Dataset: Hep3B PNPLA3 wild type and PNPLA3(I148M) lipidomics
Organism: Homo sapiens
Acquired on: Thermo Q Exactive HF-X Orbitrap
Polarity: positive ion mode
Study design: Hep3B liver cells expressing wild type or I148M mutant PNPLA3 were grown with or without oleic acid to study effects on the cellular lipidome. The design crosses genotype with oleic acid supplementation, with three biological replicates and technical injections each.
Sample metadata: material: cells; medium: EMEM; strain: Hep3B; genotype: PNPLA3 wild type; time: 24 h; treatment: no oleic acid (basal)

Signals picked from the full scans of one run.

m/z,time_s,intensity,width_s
302.7903,762,1.6e6,7
910.6455,763,2.0e6,7
786.5148,764,4.7e6,20
865.5783,765,2.6e6,11
798.5397,765,2.2e6,32
908.6208,765,1.1e6,8
806.5677,765,1.1e6,5
760.7115,766,2.9e6,15
1569.1660,766,1.3e6,12
882.6066,767,7.1e6,8
1572.1910,767,5.9e6,17
787.6886,768,2.7e6,12
760.9781,768,2.2e6,6
1452.0986,768,2.0e6,12
754.6170,768,1.6e6,24
787.0100,768,1.3e6,7
815.5620,768,2.7e6,11
750.5433,768,2.6e6,6
1436.0679,769,6.0e6,7
740.5191,769,5.0e6,9
227.0701,769,9.7e5,10
1492.1223,769,8.1e5,7
809.5865,770,4.8e6,22
1532.1530,770,3.9e6,27
1527.1181,770,1.9e6,8
781.1822,770,1.4e6,16
780.1946,771,2.7e6,6
793.0874,771,2.5e6,16
760.7365,771,2.3e6,7
1574.2001,771,2.3e6,13
1001.9054,772,1.9e6,5
794.1031,772,1.4e6,14
812.5424,772,1.1e6,5
981.8575,772,1.0e6,3
1596.1936,773,2.8e6,10
1533.1552,773,1.5e6,7
600.4666,773,8.8e5,3
1531.1493,774,6.0e6,14
780.5532,774,2.3e6,7
643.5652,774,1.8e6,5
1488.0986,774,6.9e6,8
963.9049,774,6.6e6,6
766.5354,774,5.6e6,8
1570.1778,774,4.0e6,12
537.5350,774,1.7e6,11
806.5687,774,1.1e6,5
864.5733,774,7.5e5,7
866.5890,775,4.0e6,7
832.5813,776,4.4e6,9
817.3860,776,1.4e6,10
750.5254,776,1.2e6,4
1146.3245,777,6.0e6,8
1598.2010,777,1.4e6,10
1582.1672,777,1.3e6,17
526.4304,778,1.3e6,10
703.5734,778,1.2e6,31
1486.0833,779,4.9e6,7
1000.8992,779,2.6e6,14
665.5986,779,1.2e6,13
986.8856,780,2.2e6,11
1929.3937,780,1.6e6,9
1916.8929,780,1.4e6,9
1578.1465,781,6.1e6,10
1005.8550,781,2.4e6,7
1565.1270,781,1.3e6,4
891.5970,781,8.6e5,12
579.5347,781,3.1e6,9
1931.8742,781,1.9e6,5
1931.3725,781,1.8e6,7
1502.1141,781,1.7e6,12
330.2786,781,1.2e6,6
1559.0955,782,5.3e6,9
774.8147,782,5.0e6,9
763.3567,782,2.4e6,9
1536.6009,782,1.5e6,4
1561.1076,782,1.2e6,9
852.5071,782,1.1e6,14
762.3669,783,5.0e6,9
214.3462,783,2.7e6,13
1919.8765,783,2.5e6,5
775.8324,783,2.4e6,9
806.5055,783,1.9e6,10
341.3046,783,1.3e6,9
788.0264,783,1.1e6,8
1917.8940,783,1.0e6,5
783.6369,783,1.0e6,20
607.5564,783,1.0e6,11
768.4873,784,5.9e6,10
908.6213,784,2.8e6,10
631.5653,784,2.4e6,11
1917.3934,784,1.7e6,4
1545.1097,784,7.7e5,7
1558.0911,785,4.8e6,9
1580.1595,785,3.6e6,15
1605.1667,785,1.1e6,13
815.5617,785,6.4e5,26
1560.1003,786,2.5e6,9
1517.1320,786,1.8e6,9
534.5239,786,1.1e6,8
1550.1149,786,1.1e6,15
